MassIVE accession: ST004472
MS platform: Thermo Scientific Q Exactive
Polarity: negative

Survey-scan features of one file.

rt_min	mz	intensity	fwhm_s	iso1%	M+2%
14.72	845.964	8.6e4	10	-	-
14.74	429.070	4.6e5	9	-	-
14.74	731.011	4.3e5	24	-	-
14.74	128.004	3.4e5	19	-	-
14.74	113.993	1.7e5	6	-	-
14.76	739.499	5.4e5	12	-	-
14.76	778.991	4.7e5	26	-	-
14.76	973.025	4.3e5	10	-	-
14.76	821.502	3.9e5	11	-	-
14.76	472.036	3.5e5	13	-	-
14.76	710.480	3.2e5	6	-	-
14.76	469.343	3.2e5	10	-	-
14.76	550.624	3.0e5	12	-	-
14.76	488.088	2.6e5	6	-	-
14.76	823.007	2.6e5	13	-	-
14.76	616.997	2.2e5	13	-	-
14.76	568.009	2.1e5	22	-	-
14.76	471.007	1.7e5	18	-	-
14.76	447.033	1.3e5	24	-	-
14.76	636.042	1.2e5	16	-	-
14.76	919.998	9.5e4	13	-	-
14.79	659.000	3.1e5	19	-	-
14.79	550.612	2.6e5	16	-	-
14.79	785.014	2.4e5	11	-	-
14.79	961.546	1.7e5	11	-	-
14.79	892.026	1.3e5	17	-	-
14.79	701.022	1.2e5	11	-	-
14.79	387.786	1.0e5	11	-	-
14.81	698.498	6.9e5	13	-	-
14.81	209.004	5.9e5	29	-	-
14.81	944.004	4.5e5	15	61	-
14.81	469.360	4.1e5	17	-	-
14.81	82.003	4.0e5	11	-	-
14.81	635.991	3.2e5	16	-	-
14.81	209.999	2.3e5	22	-	-
14.81	619.018	2.2e5	9	-	-
14.81	914.984	2.1e5	15	58	-
14.81	374.004	1.1e5	20	-	-
14.81	305.858	1.0e5	12	-	-
14.83	809.522	6.3e5	12	-	-
14.83	750.978	5.1e5	19	55	-
14.83	645.516	4.8e5	14	-	-
14.83	551.449	2.8e5	20	-	-
14.83	973.528	2.7e5	10	-	-
14.83	703.010	2.6e5	7	-	-
14.83	563.012	2.3e5	10	-	-
14.83	633.544	2.3e5	6	-	-
14.83	306.196	2.2e5	10	-	-
14.83	691.185	1.1e5	24	-	-
14.83	674.538	1.1e5	10	-	-
14.85	469.352	6.3e5	8	-	-
14.85	575.494	5.9e5	13	-	-
14.85	455.013	5.5e5	23	-	-
14.85	862.002	5.5e5	18	72	-
14.85	920.043	5.4e5	9	63	-
14.85	797.541	4.9e5	12	-	-
14.85	780.501	4.5e5	16	58	-
14.85	832.981	4.3e5	10	61	-
14.85	932.525	3.8e5	10	-	-
14.85	468.694	3.5e5	6	-	-
14.85	897.498	3.5e5	23	-	-
14.85	715.538	3.4e5	8	-	-
14.85	744.012	2.7e5	7	-	-
14.85	860.993	2.7e5	17	-	-
14.85	826.014	2.5e5	7	-	-
14.85	813.014	2.5e5	19	-	-
14.85	792.482	2.1e5	12	-	-
14.85	985.507	2.0e5	7	-	-
14.85	554.011	1.9e5	15	-	-
14.85	662.009	1.2e5	20	-	-
14.85	345.220	1.1e5	11	-	-
14.85	388.272	8.6e4	15	-	-
14.85	803.960	7.9e4	24	-	-
14.87	686.518	6.6e5	14	-	-
14.87	657.497	6.5e5	19	-	-
14.87	635.013	5.6e5	26	11	-
14.87	762.960	4.7e5	28	-	-
14.87	891.525	3.6e5	13	-	-
14.87	674.036	3.4e5	17	-	-
14.87	879.544	3.3e5	11	-	-
14.87	873.983	3.2e5	14	75	-
14.87	903.505	2.8e5	14	-	-
14.87	955.985	2.1e5	7	-	-
14.87	673.027	2.1e5	20	-	-
14.87	632.532	1.1e5	17	-	-
14.87	918.977	1.1e5	20	-	-
14.87	362.981	1.1e5	21	-	-
14.87	895.016	9.3e4	21	-	-
14.87	340.989	9.2e4	13	-	-
14.87	511.025	8.8e4	27	-	-
14.89	627.975	6.4e5	18	-	-
14.89	709.978	5.7e5	21	-	-
14.89	926.965	5.3e5	25	-	-
14.89	791.980	5.1e5	16	-	-
14.89	844.962	5.0e5	25	-	-
14.89	586.973	4.8e5	14	-	-
14.89	142.075	4.5e5	19	-	-
14.89	468.712	4.0e5	6	-	-
14.89	292.003	2.2e5	13	-	-
14.89	740.977	2.1e5	11	-	-
